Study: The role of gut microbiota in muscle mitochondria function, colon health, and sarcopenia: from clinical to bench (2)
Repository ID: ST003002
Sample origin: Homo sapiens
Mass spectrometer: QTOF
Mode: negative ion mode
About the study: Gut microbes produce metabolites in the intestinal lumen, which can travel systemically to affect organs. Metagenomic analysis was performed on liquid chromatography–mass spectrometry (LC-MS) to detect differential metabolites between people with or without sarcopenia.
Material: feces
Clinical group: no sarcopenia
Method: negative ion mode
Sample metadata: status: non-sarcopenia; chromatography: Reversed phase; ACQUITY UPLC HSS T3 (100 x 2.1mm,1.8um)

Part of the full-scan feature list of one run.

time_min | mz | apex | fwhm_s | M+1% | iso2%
4.37 | 245.896 | 3.2e2 | 3 | - | -
4.38 | 335.161 | 5.8e2 | 2 | - | -
4.38 | 145.086 | 3.5e2 | 3 | - | -
4.41 | 245.139 | 6.7e2 | 3 | - | -
4.41 | 441.828 | 5.3e2 | 2 | - | -
4.41 | 447.204 | 4.7e2 | 3 | - | -
4.41 | 319.978 | 4.5e2 | 2 | - | -
4.41 | 194.987 | 4.5e2 | 4 | - | -
4.42 | 439.831 | 7.2e2 | 3 | - | -
4.42 | 292.963 | 4.4e2 | 3 | - | -
4.42 | 125.097 | 4.3e2 | 2 | - | -
4.42 | 173.082 | 3.5e2 | 3 | - | -
4.42 | 184.880 | 3.1e2 | 8 | - | -
4.42 | 277.969 | 6.7e2 | 4 | - | -
4.42 | 232.984 | 6.6e2 | 4 | - | -
4.42 | 677.281 | 6.1e2 | 3 | - | -
4.42 | 119.037 | 3.8e2 | 6 | - | -
4.42 | 198.809 | 3.0e2 | 5 | - | -
4.43 | 184.884 | 3.4e2 | 11 | - | -
4.43 | 514.892 | 3.0e2 | 5 | - | -
4.45 | 435.128 | 7.4e2 | 4 | - | -
4.45 | 253.050 | 5.9e2 | 7 | - | -
4.45 | 181.839 | 3.0e2 | 6 | - | -
4.47 | 183.103 | 4.0e2 | 4 | - | -
4.47 | 433.112 | 3.9e2 | 3 | - | -
4.47 | 405.119 | 5.5e2 | 2 | - | -
4.47 | 173.013 | 3.7e2 | 3 | - | -
4.48 | 280.123 | 1.0e3 | 3 | - | -
4.48 | 220.115 | 9.5e2 | 3 | - | -
4.48 | 146.058 | 6.2e2 | 3 | - | -
4.48 | 203.886 | 4.5e2 | 15 | - | -
4.48 | 381.191 | 3.4e2 | 2 | - | -
4.49 | 447.204 | 6.4e2 | 2 | - | -
4.49 | 329.102 | 4.1e2 | 2 | - | -
4.50 | 354.191 | 1.0e3 | 3 | - | -
4.50 | 199.098 | 2.9e2 | 6 | - | -
4.51 | 144.045 | 2.7e2 | 2 | - | -
4.52 | 1036.993 | 3.1e2 | 13 | - | -
4.52 | 343.212 | 6.5e2 | 3 | - | -
4.53 | 269.045 | 7.8e2 | 6 | - | -
4.53 | 145.862 | 2.9e2 | 5 | - | -
4.53 | 200.905 | 2.8e2 | 4 | - | -
4.54 | 233.139 | 3.2e2 | 3 | - | -
4.55 | 160.106 | 5.6e2 | 26 | - | -
4.56 | 383.141 | 3.6e2 | 2 | - | -
4.56 | 101.061 | 3.3e2 | 6 | - | -
4.57 | 227.129 | 5.1e2 | 52 | - | -
4.57 | 285.964 | 4.5e2 | 22 | - | -
4.57 | 168.914 | 2.7e2 | 5 | - | -
4.57 | 283.967 | 6.2e2 | 21 | - | -
4.58 | 241.106 | 4.1e2 | 7 | - | -
4.59 | 185.875 | 4.0e2 | 12 | - | -
4.59 | 494.093 | 3.7e2 | 7 | - | -
4.59 | 435.128 | 3.6e2 | 2 | - | -
4.59 | 311.055 | 3.2e2 | 7 | - | -
4.61 | 91.056 | 1.1e3 | 3 | - | -
4.61 | 187.861 | 3.6e2 | 13 | - | -
4.62 | 257.166 | 4.0e2 | 2 | - | -
4.62 | 119.037 | 3.4e2 | 13 | - | -
4.63 | 403.170 | 5.3e2 | 2 | - | -
4.63 | 159.072 | 4.0e2 | 6 | - | -
4.64 | 254.948 | 3.4e2 | 17 | - | -
4.65 | 445.189 | 4.5e2 | 3 | - | -
4.65 | 197.930 | 3.0e2 | 2 | - | -
4.65 | 165.913 | 2.4e2 | 2 | - | -
4.67 | 363.941 | 2.6e2 | 4 | - | -
4.67 | 389.090 | 1.0e3 | 3 | - | -
4.67 | 301.035 | 6.8e2 | 10 | - | -
4.68 | 213.113 | 5.2e2 | 25 | - | -
4.69 | 113.989 | 3.2e2 | 13 | - | -
4.69 | 514.891 | 3.1e2 | 6 | - | -
4.69 | 1036.992 | 3.0e2 | 4 | - | -
4.69 | 139.112 | 3.0e2 | 4 | - | -
4.70 | 257.166 | 4.7e2 | 2 | - | -
4.70 | 268.953 | 3.3e2 | 15 | - | -
4.71 | 229.144 | 5.6e2 | 44 | - | -
4.71 | 253.827 | 4.3e2 | 37 | - | -
4.72 | 245.139 | 3.7e2 | 5 | - | -
4.72 | 283.118 | 9.0e2 | 3 | - | -
4.73 | 243.124 | 1.0e3 | 3 | - | -
4.73 | 199.098 | 9.6e2 | 4 | - | -
4.73 | 545.312 | 9.1e2 | 5 | - | -
4.73 | 623.306 | 7.5e2 | 5 | - | -
4.73 | 647.259 | 6.9e2 | 6 | - | -
4.73 | 591.171 | 5.1e2 | 3 | - | -
4.73 | 605.297 | 3.9e2 | 2 | - | -
4.73 | 380.145 | 3.8e2 | 2 | - | -
4.74 | 709.250 | 7.9e2 | 5 | 40 | -
4.74 | 611.283 | 7.1e2 | 6 | 43 | -
4.74 | 690.245 | 6.8e2 | 5 | 44 | -
4.74 | 257.130 | 5.6e2 | 6 | - | -
4.74 | 649.259 | 2.9e2 | 2 | - | -
4.75 | 222.831 | 5.5e2 | 11 | - | -
4.75 | 675.281 | 4.2e2 | 6 | - | -
4.75 | 155.107 | 4.1e2 | 8 | - | -
4.76 | 417.117 | 7.6e2 | 3 | - | -
4.79 | 113.097 | 8.0e2 | 36 | - | -
4.79 | 115.077 | 6.0e2 | 32 | - | -
4.80 | 223.842 | 9.4e2 | 78 | - | -
4.80 | 166.866 | 5.6e2 | 84 | - | -
4.80 | 206.976 | 2.6e2 | 4 | - | -
4.81 | 203.886 | 4.0e2 | 14 | - | -
4.81 | 184.878 | 3.6e2 | 8 | - | -
4.82 | 223.134 | 6.3e2 | 3 | - | -
4.82 | 119.037 | 3.5e2 | 12 | - | -
4.82 | 187.134 | 3.5e2 | 5 | - | -
4.83 | 983.990 | 3.3e2 | 33 | - | -
4.83 | 261.814 | 2.3e2 | 2 | - | -
4.84 | 443.256 | 7.0e2 | 3 | - | -
4.85 | 470.275 | 3.8e2 | 2 | - | -
4.86 | 208.007 | 3.4e2 | 2 | - | -
4.88 | 187.861 | 3.3e2 | 4 | - | -
4.88 | 197.930 | 2.5e2 | 2 | - | -
4.89 | 181.839 | 2.7e2 | 4 | - | -
4.91 | 203.832 | 7.0e2 | 114 | - | -
4.91 | 442.225 | 6.9e2 | 3 | - | -
4.91 | 220.846 | 6.8e2 | 77 | - | -
4.91 | 217.851 | 5.4e2 | 49 | - | -
4.91 | 184.880 | 3.2e2 | 6 | - | -
4.93 | 139.113 | 5.6e2 | 2 | - | -
4.94 | 187.134 | 3.0e2 | 4 | - | -
4.94 | 145.863 | 2.7e2 | 6 | - | -
4.95 | 413.892 | 4.1e2 | 2 | - | -
4.95 | 544.337 | 3.5e2 | 2 | - | -
4.96 | 415.888 | 4.5e2 | 2 | - | -
4.96 | 569.331 | 3.8e2 | 2 | - | -
4.96 | 514.891 | 3.7e2 | 36 | - | -
4.97 | 740.349 | 3.6e2 | 2 | - | -
4.98 | 189.957 | 3.1e2 | 3 | - | -
4.99 | 222.832 | 5.4e2 | 43 | - | -
4.99 | 193.816 | 5.2e2 | 143 | - | -
4.99 | 351.217 | 4.7e2 | 2 | - | -
5.00 | 364.172 | 6.1e2 | 5 | - | -
5.00 | 413.199 | 5.2e2 | 3 | - | -
5.00 | 166.834 | 2.8e2 | 2 | - | -
5.01 | 343.084 | 6.3e2 | 5 | - | -
5.01 | 413.935 | 5.2e2 | 2 | - | -
5.01 | 247.155 | 3.9e2 | 17 | - | -
5.02 | 167.035 | 8.0e2 | 4 | - | -
5.02 | 325.047 | 4.1e2 | 3 | - | -
5.03 | 288.059 | 7.9e2 | 5 | - | -
5.03 | 201.113 | 5.6e2 | 5 | - | -
5.03 | 443.255 | 3.7e2 | 2 | - | -
5.04 | 151.004 | 5.7e2 | 6 | - | -
5.04 | 181.938 | 3.1e2 | 7 | - | -
5.04 | 198.808 | 3.0e2 | 5 | - | -
5.04 | 155.107 | 2.9e2 | 5 | - | -
5.05 | 135.046 | 5.0e2 | 4 | - | -
5.06 | 256.822 | 4.7e2 | 84 | - | -
5.06 | 447.896 | 4.3e2 | 5 | - | -
5.06 | 411.919 | 3.9e2 | 3 | - | -
5.06 | 187.133 | 3.8e2 | 5 | - | -
5.06 | 731.242 | 3.6e2 | 3 | - | -
5.06 | 520.907 | 2.9e2 | 3 | - | -
5.07 | 738.511 | 5.8e2 | 2 | - | -
5.07 | 254.949 | 4.8e2 | 51 | - | -
5.07 | 449.893 | 4.2e2 | 3 | - | -
5.07 | 122.894 | 3.7e2 | 4 | - | -
5.08 | 252.573 | 3.8e2 | 3 | - | -
5.08 | 323.031 | 3.2e2 | 2 | - | -
5.08 | 458.274 | 3.2e2 | 4 | - | -
5.08 | 119.037 | 3.1e2 | 2 | - | -
5.09 | 353.032 | 6.7e2 | 6 | - | -
5.09 | 189.957 | 3.2e2 | 6 | - | -
5.11 | 345.097 | 1.0e3 | 4 | - | -
5.13 | 173.082 | 4.4e2 | 9 | - | -
5.13 | 211.000 | 2.8e2 | 6 | - | -
5.14 | 427.269 | 6.6e2 | 2 | - | -
5.14 | 427.066 | 2.4e2 | 3 | - | -
5.15 | 409.904 | 8.2e2 | 7 | - | -
5.16 | 390.057 | 7.4e2 | 2 | - | -
5.16 | 129.092 | 3.6e2 | 4 | - | -
5.16 | 445.880 | 6.1e2 | 7 | - | -
5.17 | 255.030 | 4.0e2 | 11 | - | -
5.17 | 429.082 | 3.7e2 | 9 | - | -
5.18 | 411.902 | 4.9e2 | 7 | - | -
5.18 | 261.813 | 2.5e2 | 3 | - | -
5.19 | 284.028 | 5.7e2 | 9 | - | -
5.19 | 348.035 | 5.0e2 | 8 | - | -
5.19 | 447.878 | 4.6e2 | 7 | - | -
5.19 | 343.081 | 4.4e2 | 2 | - | -
5.19 | 213.112 | 3.9e2 | 19 | - | -
5.20 | 369.026 | 5.2e2 | 8 | - | -
5.20 | 267.123 | 4.8e2 | 3 | - | -
5.20 | 281.248 | 3.5e2 | 42 | - | -
5.20 | 168.914 | 2.9e2 | 9 | - | -
5.21 | 331.082 | 3.5e2 | 2 | - | -
5.21 | 981.015 | 3.3e2 | 45 | - | -
5.21 | 171.889 | 3.0e2 | 4 | - | -
5.22 | 249.977 | 3.5e2 | 4 | - | -
5.22 | 143.991 | 3.4e2 | 11 | - | -
5.23 | 301.071 | 6.3e2 | 4 | - | -
5.23 | 403.010 | 4.3e2 | 3 | - | -
5.24 | 646.317 | 3.9e2 | 2 | - | -
5.26 | 379.012 | 3.6e2 | 5 | - | -
5.26 | 168.030 | 6.0e2 | 17 | - | -
5.26 | 357.100 | 3.6e2 | 2 | - | -
5.26 | 119.037 | 3.3e2 | 15 | - | -
5.27 | 470.275 | 1.0e3 | 3 | - | -
5.27 | 568.120 | 5.5e2 | 2 | - | -
